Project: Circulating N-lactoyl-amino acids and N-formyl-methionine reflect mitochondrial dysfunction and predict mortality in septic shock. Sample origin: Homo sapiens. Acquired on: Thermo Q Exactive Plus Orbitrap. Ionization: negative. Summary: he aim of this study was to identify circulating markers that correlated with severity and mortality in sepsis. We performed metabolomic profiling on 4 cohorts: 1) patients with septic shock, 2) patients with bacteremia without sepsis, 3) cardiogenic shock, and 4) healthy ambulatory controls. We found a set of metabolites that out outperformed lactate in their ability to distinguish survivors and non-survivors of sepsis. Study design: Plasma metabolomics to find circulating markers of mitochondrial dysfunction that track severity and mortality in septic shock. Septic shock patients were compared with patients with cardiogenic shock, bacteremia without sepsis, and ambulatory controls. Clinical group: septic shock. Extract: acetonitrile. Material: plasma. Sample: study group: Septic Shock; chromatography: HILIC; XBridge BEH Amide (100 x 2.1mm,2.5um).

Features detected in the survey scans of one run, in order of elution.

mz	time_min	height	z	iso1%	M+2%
178.037	4.86	2.8e5	-	-	-
342.098	4.86	2.4e5	-	-	-
150.056	4.86	2.2e5	-	-	-
364.094	4.86	1.9e5	-	-	-
189.088	4.86	1.6e5	-	-	-
271.155	4.86	1.4e5	-	-	-
513.141	4.86	1.3e5	-	-	-
201.965	4.86	1.3e5	-	-	-
250.076	4.86	8.1e4	-	-	-
389.084	4.86	7.2e4	-	-	-
350.109	4.86	6.5e4	-	-	-
101.061	4.88	9.0e5	-	-	-
307.047	4.88	2.8e5	-	-	-
418.001	4.88	2.4e5	-	-	-
286.978	4.88	2.1e5	-	-	-
198.075	4.88	2.0e5	-	-	-
218.104	4.88	2.0e5	-	-	-
117.069	4.88	1.7e5	-	-	-
104.036	4.88	1.6e5	-	-	-
302.055	4.88	1.3e5	-	-	-
281.014	4.88	1.2e5	-	-	-
156.053	4.88	1.1e5	-	-	-
335.023	4.88	1.1e5	-	-	-
313.075	4.88	1.0e5	-	-	-
382.095	4.88	9.9e4	-	-	-
352.177	4.88	9.8e4	-	-	-
291.109	4.88	9.6e4	-	-	-
215.104	4.88	9.2e4	-	-	-
381.067	4.88	9.1e4	-	-	-
271.075	4.88	7.5e4	-	-	-
150.017	4.88	7.4e4	-	-	-
361.093	4.88	7.3e4	-	-	-
425.136	4.88	6.5e4	-	-	-
499.051	4.90	8.1e5	-	-	-
223.098	4.90	7.3e5	1	12	-
98.025	4.90	6.3e5	-	-	-
226.083	4.90	5.2e5	-	-	-
257.079	4.90	5.2e5	1	12	-
130.051	4.90	3.8e5	-	-	-
174.077	4.90	3.5e5	-	-	-
227.961	4.90	3.1e5	-	-	-
377.136	4.90	3.0e5	1	16	-
624.066	4.90	2.9e5	-	-	-
129.032	4.90	2.8e5	-	-	-
295.119	4.90	2.7e5	-	-	-
345.097	4.90	2.7e5	-	-	-
364.140	4.90	2.6e5	-	-	-
119.976	4.90	2.4e5	-	-	-
471.202	4.90	2.4e5	1	35	-
543.015	4.90	2.0e5	-	-	-
190.100	4.90	2.0e5	-	-	-
206.049	4.90	1.7e5	-	-	-
84.046	4.90	1.5e5	-	-	-
351.098	4.90	1.2e5	-	-	-
334.095	4.90	1.2e5	-	-	-
253.093	4.90	1.2e5	-	-	-
244.063	4.90	1.0e5	-	-	-
147.118	4.90	9.9e4	-	-	-
193.072	4.90	9.4e4	-	-	-
81.953	4.90	8.8e4	-	-	-
396.019	4.90	8.6e4	-	-	-
210.038	4.90	8.3e4	-	-	-
92.026	4.90	8.1e4	-	-	-
793.044	4.90	7.7e4	-	-	-
164.012	4.90	7.7e4	-	-	-
176.002	4.90	7.5e4	-	-	-
395.100	4.90	7.1e4	-	-	-
83.025	4.92	1.1e6	-	-	-
125.007	4.92	5.7e5	-	-	-
521.033	4.92	4.3e5	-	-	-
97.041	4.92	4.2e5	-	-	-
281.068	4.92	3.7e5	-	-	-
175.018	4.92	3.6e5	-	-	-
275.032	4.92	2.0e5	-	-	-
116.112	4.92	1.8e5	-	-	-
646.048	4.92	1.7e5	-	-	-
427.127	4.92	7.5e4	-	-	-
106.981	4.92	7.5e4	-	-	-
668.030	4.92	7.0e4	-	-	-
92.975	4.92	6.1e4	-	-	-
189.092	4.94	1.1e6	1	13	15
130.087	4.94	5.2e5	-	-	-
188.084	4.94	4.8e5	-	-	-
357.111	4.94	3.3e5	-	-	-
123.961	4.94	2.8e5	-	-	-
229.083	4.94	1.2e5	-	-	-
255.088	4.94	1.1e5	-	-	-
417.155	4.94	9.1e4	-	-	-
186.060	4.94	8.2e4	-	-	-
599.180	4.94	8.1e4	-	-	-
337.095	4.94	8.0e4	-	-	-
221.082	4.94	5.9e4	-	-	-
130.051	4.96	7.0e5	-	-	-
601.195	4.96	3.8e5	1	29	-
338.110	4.96	2.8e5	-	-	-
164.000	4.96	1.3e5	-	-	-
333.068	4.96	1.1e5	-	-	-
335.650	4.96	1.0e5	-	-	-
600.200	4.96	8.1e4	-	-	-
293.069	5.00	8.0e5	-	-	-
334.082	5.00	5.8e5	-	-	-
204.088	5.00	5.0e5	-	-	-
247.094	5.00	2.9e5	-	-	-
181.966	5.00	2.7e5	-	-	-
158.119	5.00	2.2e5	-	-	-
292.072	5.00	2.1e5	-	-	-
138.020	5.00	1.4e5	-	-	-
272.063	5.00	1.3e5	-	-	-
282.120	5.00	1.3e5	-	-	-
379.135	5.00	1.2e5	-	-	-
202.109	5.00	1.0e5	-	-	-
232.065	5.02	8.4e5	-	-	-
193.018	5.02	8.3e5	-	-	-
154.087	5.02	7.5e5	-	-	-
251.093	5.02	6.0e5	-	-	-
261.029	5.02	5.9e5	-	-	-
349.125	5.02	5.8e5	-	-	-
206.010	5.02	5.7e5	-	-	-
209.067	5.02	3.8e5	-	-	-
207.103	5.02	2.7e5	-	-	-
326.109	5.02	2.6e5	-	-	-
116.973	5.02	2.2e5	-	-	-
258.075	5.02	2.1e5	-	-	-
355.146	5.02	2.1e5	-	-	-
275.054	5.02	1.8e5	-	-	-
287.162	5.02	1.8e5	-	-	-
175.061	5.02	1.6e5	-	-	-
399.132	5.02	1.1e5	-	-	-
298.160	5.02	9.8e4	-	-	-
192.034	5.03	1.2e6	-	-	-
103.004	5.03	1.1e6	-	-	-
314.119	5.03	1.1e6	-	-	-
182.043	5.03	9.0e5	2	15	-
82.954	5.03	8.1e5	-	-	-
360.097	5.03	7.7e5	-	-	-
142.051	5.03	7.1e5	-	-	-
506.135	5.03	5.6e5	-	-	-
207.051	5.03	5.2e5	-	-	-
258.135	5.03	4.9e5	-	-	-
160.062	5.03	4.8e5	-	-	-
115.053	5.03	4.2e5	-	-	-
431.156	5.03	3.3e5	-	-	-
243.124	5.03	3.2e5	-	-	-
278.062	5.03	2.8e5	-	-	-
84.951	5.03	2.6e5	-	-	-
292.140	5.03	2.3e5	-	-	-
172.098	5.03	2.3e5	-	-	-
324.094	5.03	1.9e5	-	-	-
276.091	5.03	1.8e5	-	-	-
341.109	5.03	1.7e5	-	-	-
292.104	5.03	1.5e5	-	-	-
415.162	5.05	1.3e6	1	21	-
242.052	5.05	1.2e6	-	-	-
203.068	5.05	1.1e6	-	-	-
310.115	5.05	1.1e6	-	-	-
375.141	5.05	1.1e6	-	-	-
435.127	5.05	9.6e5	-	-	-
163.025	5.05	9.0e5	-	-	-
310.091	5.05	8.4e5	-	-	-
210.089	5.05	8.1e5	-	-	-
342.596	5.05	8.0e5	2	28	-
368.125	5.05	7.1e5	-	-	-
364.162	5.05	5.9e5	-	-	-
308.135	5.05	5.8e5	-	-	-
299.136	5.05	5.7e5	-	-	-
421.181	5.05	4.7e5	-	-	-
417.177	5.05	4.7e5	-	-	-
244.067	5.05	4.6e5	-	-	-
248.072	5.05	4.5e5	-	-	-
372.097	5.05	4.2e5	-	-	-
371.137	5.05	4.1e5	-	-	-
285.083	5.05	3.9e5	-	-	-
243.062	5.05	3.7e5	-	-	-
257.080	5.05	3.5e5	-	-	-
411.109	5.05	3.4e5	-	-	-
125.004	5.05	3.4e5	-	-	-
231.099	5.05	3.1e5	-	-	-
124.054	5.05	3.1e5	-	-	-
280.086	5.05	3.0e5	-	-	-
283.068	5.05	3.0e5	-	-	-
123.962	5.05	2.8e5	-	-	-
367.136	5.05	2.7e5	-	-	-
374.145	5.05	2.2e5	-	-	-
374.113	5.05	2.1e5	-	-	-
355.136	5.05	2.1e5	-	-	-
201.088	5.05	1.9e5	-	-	-
314.155	5.05	1.5e5	-	-	-
210.075	5.05	1.5e5	-	-	-
135.045	5.05	1.5e5	-	-	-
115.004	5.05	1.3e5	-	-	-
222.047	5.07	1.2e6	-	-	-
259.013	5.07	1.2e6	-	-	-
362.146	5.07	9.2e5	1	17	-
366.151	5.07	7.1e5	-	-	-
271.104	5.07	6.1e5	-	-	-
362.123	5.07	5.6e5	-	-	-
358.118	5.07	5.4e5	-	-	-
99.009	5.07	5.4e5	-	-	-
279.085	5.07	5.1e5	-	-	-
432.627	5.07	5.0e5	-	-	-
357.161	5.07	4.7e5	-	-	-
160.025	5.07	4.5e5	-	-	-
131.044	5.07	4.4e5	-	-	-
365.121	5.07	3.7e5	-	-	-
647.660	5.07	3.5e5	-	-	-
201.113	5.07	3.3e5	-	-	-
214.067	5.07	2.9e5	-	-	-
308.082	5.07	2.9e5	-	-	-
199.098	5.07	2.7e5	-	-	-
425.136	5.07	2.3e5	-	-	-
179.021	5.07	2.0e5	-	-	-
543.281	5.09	1.1e6	1	27	-
311.666	5.09	1.1e6	2	38	-
191.056	5.09	1.1e6	-	-	-
351.036	5.09	1.1e6	-	-	-
103.040	5.09	8.0e5	-	-	-
404.708	5.09	6.0e5	-	-	-
179.063	5.09	5.7e5	-	-	-
238.548	5.09	5.1e5	-	-	-
263.046	5.09	5.0e5	-	-	-
491.729	5.09	4.8e5	2	53	-
182.029	5.09	4.4e5	-	-	-
112.040	5.09	4.2e5	-	-	-
455.116	5.09	3.9e5	-	-	-
624.339	5.09	3.9e5	-	-	-
494.739	5.09	3.6e5	-	-	-
255.072	5.09	3.4e5	-	-	-
230.013	5.09	3.2e5	-	-	-
314.110	5.09	3.2e5	-	-	-
95.953	5.09	2.9e5	-	-	-
120.057	5.09	2.4e5	-	-	-
269.033	5.11	1.3e6	-	-	-
449.096	5.11	1.3e6	1	19	-
73.030	5.11	1.2e6	-	-	-
444.118	5.11	9.9e5	1	24	-
145.062	5.11	9.3e5	-	-	-
454.093	5.11	8.2e5	-	-	-
325.126	5.11	7.1e5	-	-	-
378.192	5.11	6.0e5	-	-	-
312.094	5.11	5.5e5	-	-	-
299.098	5.11	5.1e5	-	-	-
73.020	5.11	4.6e5	-	-	-
224.057	5.11	4.2e5	-	-	-
133.051	5.11	3.7e5	-	-	-
96.960	5.11	3.5e5	-	-	-
446.134	5.11	3.5e5	-	-	-
158.046	5.11	3.4e5	-	-	-
309.025	5.11	3.3e5	-	-	-
224.078	5.11	3.2e5	-	-	-
157.123	5.11	1.6e5	-	-	-
184.992	5.11	1.4e5	-	-	-
173.093	5.13	1.3e6	-	-	-
138.056	5.13	7.9e5	-	-	-
215.079	5.13	7.5e5	-	-	-
313.126	5.13	7.4e5	-	-	-
215.025	5.13	6.9e5	-	-	-
179.094	5.13	6.6e5	-	-	-
220.065	5.13	6.2e5	-	-	-
304.034	5.13	4.7e5	-	-	-
244.076	5.13	4.6e5	-	-	-
321.130	5.13	4.5e5	-	-	-
485.167	5.13	4.2e5	-	-	-
193.072	5.13	4.2e5	-	-	-
109.041	5.13	4.1e5	-	-	-
450.138	5.13	3.8e5	-	-	-
394.136	5.13	3.3e5	-	-	-
171.066	5.13	3.2e5	-	-	-
86.025	5.13	3.1e5	-	-	-
270.062	5.13	2.7e5	-	-	-
249.061	5.13	2.3e5	-	-	-
505.146	5.13	2.2e5	-	-	-
223.020	5.13	2.1e5	-	-	-
313.115	5.13	1.9e5	-	-	-
339.130	5.13	1.9e5	-	-	-
116.929	5.15	1.2e6	-	-	-
344.655	5.15	9.7e5	2	34	-
325.135	5.15	9.3e5	-	-	-
372.130	5.15	8.6e5	-	-	-
225.062	5.15	8.2e5	-	-	-
253.057	5.15	7.6e5	-	-	-
379.146	5.15	7.4e5	-	-	-
271.067	5.15	5.7e5	-	-	-
99.045	5.15	5.0e5	-	-	-
122.045	5.15	4.7e5	-	-	-
547.169	5.15	4.6e5	-	-	-
223.057	5.15	4.4e5	-	-	-
91.004	5.15	3.9e5	-	-	-
133.014	5.15	3.6e5	-	-	-
318.113	5.15	3.0e5	-	-	-
225.054	5.15	2.9e5	-	-	-
416.124	5.15	2.8e5	-	-	-
159.066	5.15	2.5e5	-	-	-
193.035	5.15	2.5e5	-	-	-
127.001	5.15	2.3e5	-	-	-
117.019	5.17	1.3e6	-	-	-
202.120	5.17	1.2e6	-	-	-
97.030	5.17	9.9e5	-	-	-
275.108	5.17	9.6e5	-	-	-
190.054	5.17	9.5e5	-	-	-
99.009	5.17	9.5e5	-	-	-
95.062	5.17	9.0e5	-	-	-
371.160	5.17	6.7e5	-	-	-
75.000	5.17	6.3e5	-	-	-
129.019	5.17	6.0e5	-	-	-
409.114	5.17	5.9e5	-	-	-
104.035	5.17	5.6e5	-	-	-
172.073	5.17	5.3e5	-	-	-
182.057	5.17	4.9e5	-	-	-
231.082	5.17	4.4e5	-	-	-
153.017	5.17	4.2e5	-	-	-
112.017	5.17	4.2e5	-	-	-
272.098	5.17	3.3e5	-	-	-
81.035	5.17	3.2e5	-	-	-
192.061	5.17	3.2e5	-	-	-
305.161	5.17	3.0e5	-	-	-
299.571	5.17	3.0e5	-	-	-
94.039	5.17	2.7e5	-	-	-
227.078	5.17	2.3e5	-	-	-
261.059	5.17	2.0e5	-	-	-
110.045	5.17	1.9e5	-	-	-
111.009	5.17	1.8e5	-	-	-
204.052	5.17	1.5e5	-	-	-
84.009	5.17	1.5e5	-	-	-
195.051	5.17	1.4e5	-	-	-
110.025	5.17	1.3e5	-	-	-
842.154	5.19	1.3e6	1	35	-
515.048	5.19	1.1e6	-	-	-
117.038	5.19	1.0e6	-	-	-
475.136	5.19	9.7e5	1	37	-
183.070	5.19	6.6e5	-	-	-
107.035	5.19	5.9e5	-	-	-
244.094	5.19	5.0e5	-	-	-
431.161	5.19	4.9e5	-	-	-
553.189	5.19	4.5e5	-	-	-
475.154	5.19	4.3e5	-	-	-
148.052	5.19	4.2e5	-	-	-
76.040	5.19	4.1e5	-	-	-
270.092	5.19	3.2e5	-	-	-
159.030	5.19	3.0e5	-	-	-
77.016	5.19	3.0e5	-	-	-
102.046	5.19	2.8e5	-	-	-
96.046	5.19	2.7e5	-	-	-
243.124	5.19	2.1e5	-	-	-
356.611	5.19	2.1e5	-	-	-
84.046	5.19	1.7e5	-	-	-
94.030	5.19	1.6e5	-	-	-
534.166	5.19	1.5e5	-	-	-
264.055	5.21	1.3e6	1	11	-
162.023	5.21	1.1e6	-	-	-
428.577	5.21	1.1e6	-	-	-
215.068	5.21	1.0e6	-	-	-
282.085	5.21	8.6e5	-	-	-
222.044	5.21	7.5e5	-	-	-
141.067	5.21	7.4e5	-	-	-
307.041	5.21	7.1e5	-	-	-
227.087	5.21	6.8e5	-	-	-
507.601	5.21	6.8e5	-	-	-
88.689	5.21	4.3e5	-	-	-
185.068	5.21	3.8e5	-	-	-
171.041	5.21	3.5e5	-	-	-
255.114	5.21	3.1e5	-	-	-
162.041	5.21	2.7e5	-	-	-
127.051	5.21	2.6e5	-	-	-
378.584	5.23	9.7e5	-	-	-
125.018	5.23	8.0e5	-	-	-
233.078	5.23	7.2e5	-	-	-
282.120	5.23	6.7e5	-	-	-
117.032	5.23	2.2e5	-	-	-
402.107	5.23	2.1e5	-	-	-
424.198	5.25	1.2e6	1	27	-
342.120	5.25	1.2e6	-	-	-
278.070	5.25	1.1e6	-	-	-
319.067	5.25	1.0e6	-	-	-
307.547	5.25	6.6e5	-	-	-
286.025	5.25	5.5e5	-	-	-
230.103	5.25	4.9e5	-	-	-
168.981	5.25	4.7e5	-	-	-
200.986	5.25	4.4e5	-	-	-
348.140	5.25	4.2e5	-	-	-
279.996	5.25	3.7e5	-	-	-
84.023	5.25	3.4e5	-	-	-
141.019	5.25	1.5e5	-	-	-
307.067	5.25	1.3e5	-	-	-
154.088	5.25	1.3e5	-	-	-
196.029	5.27	9.0e5	-	-	-
278.125	5.27	8.2e5	-	-	-
256.094	5.27	6.7e5	-	-	-
267.110	5.27	5.8e5	-	-	-
225.088	5.27	3.5e5	-	-	-
427.125	5.27	2.7e5	-	-	-
158.082	5.27	2.5e5	-	-	-
89.028	5.27	1.9e5	-	-	-
172.025	5.27	1.9e5	-	-	-
292.036	5.27	1.4e5	-	-	-
267.072	5.27	1.4e5	-	-	-
282.045	5.27	1.2e5	-	-	-
347.085	5.28	1.2e6	1	14	-
154.966	5.28	1.2e6	-	-	-
245.043	5.28	9.3e5	-	-	-
145.014	5.28	8.2e5	-	-	-
